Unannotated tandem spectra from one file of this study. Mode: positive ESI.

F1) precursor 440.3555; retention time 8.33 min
over 60%	283.179
25 to 60%	283.176, 423.331, 423.338
5 to 25%	110.104, 133.089, 177.110, 177.113, 283.173, 283.181, 284.182, 423.321, 423.334, 423.341

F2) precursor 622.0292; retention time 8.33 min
over 60%	622.027, 622.031
25 to 60%	622.035
5 to 25%	98.977, 109.075, 265.168, 342.235, 376.756, 384.745, 454.274, 502.336, 530.309, 609.869, 622.023

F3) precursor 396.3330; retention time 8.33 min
over 60%	239.152
25 to 60%	133.087, 379.309
5 to 25%	141.164, 152.104, 177.117, 178.113, 240.155, 351.132, 357.151, 378.823, 379.297, 380.307, 381.313

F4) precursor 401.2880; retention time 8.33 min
over 60%	401.289, 401.292
25 to 60%	401.286
5 to 25%	111.083, 321.955, 337.135, 365.154, 401.283

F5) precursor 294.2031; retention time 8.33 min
over 60%	161.096, 161.098, 203.109, 221.121
25 to 60%	161.100, 163.042, 203.113, 221.119, 222.123
5 to 25%	133.103, 146.074, 179.114, 203.111, 204.110

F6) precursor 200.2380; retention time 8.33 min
over 60%	200.238, 200.241
5 to 25%	116.144, 117.147
up to 5%	116.146

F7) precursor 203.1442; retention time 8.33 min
over 60%	203.145
25 to 60%	155.088, 203.147
5 to 25%	128.064, 128.065, 141.072, 141.073, 155.084, 155.086, 170.111, 185.134, 185.136, 203.140, 203.143

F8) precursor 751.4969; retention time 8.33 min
over 60%	125.086, 475.548
25 to 60%	103.075, 127.078, 129.092, 133.089, 147.105, 175.110, 354.245, 418.151, 463.815, 582.709, 586.702, 743.843

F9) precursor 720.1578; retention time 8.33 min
over 60%	103.076, 133.087, 679.886
25 to 60%	101.109, 129.092, 143.091, 146.095, 147.103, 176.119, 177.117, 293.195, 358.912, 451.019, 610.783

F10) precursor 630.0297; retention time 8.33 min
over 60%	133.087, 133.089
25 to 60%	101.060, 102.069, 103.076, 103.078, 109.076, 124.084, 129.092, 129.094, 133.091, 147.103, 177.115, 177.117

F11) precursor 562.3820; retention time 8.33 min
over 60%	133.091, 242.148, 268.195, 319.727, 327.233, 343.194, 352.243
25 to 60%	117.093, 175.135, 274.196, 279.159, 296.857, 319.699, 324.891

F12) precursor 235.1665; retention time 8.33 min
over 60%	105.072, 178.138, 179.110, 235.166, 235.169
25 to 60%	134.108, 179.108
5 to 25%	180.114

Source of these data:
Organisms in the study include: Penicillium atramentosum, Vibrio cholerae O1 biovar El Tor
Instrument: timsTOF fleX
Preparation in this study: LC-TIMS-MS/MS and MALDI-TIMS-qTOF imaging on a timsTOF fleX; samples at 1 mg/mL in methanol.
Sample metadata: method: timsTOF fleX
Project: TIMSCONVERT Raw Data LC-TIMS-MS/MS MALDI-TIMS-qTOF-DD MAALDI-TIMS-qTOF-IMS
Tags: timsconvert, penicillium, vibrio cholerae
